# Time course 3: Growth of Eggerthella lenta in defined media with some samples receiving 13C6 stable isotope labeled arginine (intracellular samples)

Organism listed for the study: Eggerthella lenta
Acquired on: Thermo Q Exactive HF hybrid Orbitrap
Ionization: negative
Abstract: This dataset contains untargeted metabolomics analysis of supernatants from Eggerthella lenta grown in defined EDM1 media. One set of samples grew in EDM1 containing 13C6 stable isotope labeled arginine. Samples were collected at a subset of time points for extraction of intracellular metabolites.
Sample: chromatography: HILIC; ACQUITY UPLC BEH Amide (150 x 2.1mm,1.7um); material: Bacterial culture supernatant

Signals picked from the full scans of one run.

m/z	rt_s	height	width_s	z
290.9923	252	4.3e4	6	-
187.8153	252	4.1e4	8	-
165.8946	252	3.5e4	9	-
259.0549	252	3.5e4	5	-
213.0495	252	3.2e4	6	-
303.0836	252	2.9e4	7	-
343.7216	252	2.7e4	8	-
232.8111	252	2.5e4	8	-
277.1844	252	1.9e4	17	-
61.9978	252	1.8e4	5	-
307.9825	252	1.7e4	6	-
359.7836	252	1.5e4	8	-
126.9223	252	1.5e4	8	-
142.9986	252	1.4e4	16	-
287.7054	252	4.7e4	7	-
224.9880	252	3.3e4	6	-
226.9862	252	3.0e4	5	-
181.0386	252	2.4e4	6	-
244.9865	252	2.3e4	7	-
268.7772	252	1.4e4	9	-
329.6580	252	1.3e4	5	-
285.7078	253	5.3e4	6	-
226.7611	253	5.1e4	9	-
347.7167	253	3.5e4	6	-
241.8394	253	3.3e4	8	-
254.7342	253	2.7e4	6	-
91.0003	253	2.0e4	8	-
283.7102	253	1.8e4	6	-
297.9537	253	1.8e4	5	-
245.7525	253	1.4e4	7	-
116.9286	254	2.1e5	7	-
204.7915	254	1.8e5	10	-
250.7390	254	1.7e5	7	-
301.7694	254	1.4e5	9	-
275.7601	254	1.4e5	6	-
220.7669	254	1.3e5	8	-
252.7367	254	1.1e5	7	-
270.9461	254	7.1e4	8	-
248.7411	254	6.8e4	8	-
272.9440	254	6.3e4	8	-
345.7193	254	5.0e4	7	-
229.8152	254	4.3e4	10	-
294.6885	254	4.0e4	5	-
256.8344	254	3.6e4	7	-
296.6865	254	3.1e4	6	-
311.7984	254	2.7e4	8	-
331.6557	254	2.4e4	5	-
251.7870	254	2.3e4	7	-
226.8472	254	2.2e4	10	-
111.0088	254	1.6e4	21	-
257.8324	254	1.4e4	10	-
257.7339	254	1.4e4	5	-
289.7029	254	1.4e4	6	-
224.7630	255	2.2e5	9	-
329.1907	255	1.3e5	22	1
224.8493	255	2.8e4	8	-
216.8182	255	2.6e4	10	-
243.8374	255	2.5e4	9	-
185.8176	255	2.3e4	11	-
212.8367	255	1.7e4	10	-
309.8272	255	1.6e4	8	-
343.8172	255	1.6e4	13	-
251.0595	255	1.4e4	25	-
90.9885	255	5.1e4	16	-
112.9646	255	3.2e4	13	-
212.0210	255	1.9e4	11	-
255.0191	255	1.9e4	15	-
214.8346	255	1.8e4	8	-
309.8007	255	1.8e4	9	-
187.0977	255	1.6e4	28	-
144.8543	255	1.5e4	10	-
262.8271	255	1.4e4	7	-
392.1867	255	1.4e4	22	-
176.8174	256	1.7e5	13	-
180.8130	256	1.4e5	13	-
178.0545	256	3.1e4	7	-
173.0092	256	2.6e4	15	-
182.8106	256	2.5e4	14	-
68.9958	257	2.2e5	50	-
305.0128	257	7.1e4	23	-
236.0049	257	1.9e4	11	-
91.0069	258	1.9e4	16	-
226.9966	259	5.5e4	24	-
146.9715	259	1.9e4	24	-
190.8825	259	1.8e4	11	-
244.8971	259	1.8e4	8	-
185.8959	259	1.7e4	21	-
136.8946	259	1.3e4	10	-
187.8120	260	1.7e4	5	-
165.0226	261	3.3e4	11	-
116.9286	261	2.1e5	7	-
214.9368	261	2.5e4	17	-
212.1307	261	2.4e4	26	-
190.9761	261	2.3e4	25	-
267.8746	261	2.1e4	15	-
187.9076	261	2.1e4	11	-
189.9058	261	1.4e4	53	-
185.9263	265	6.0e4	25	-
183.8981	265	2.4e4	29	-
284.9152	265	1.7e4	22	-
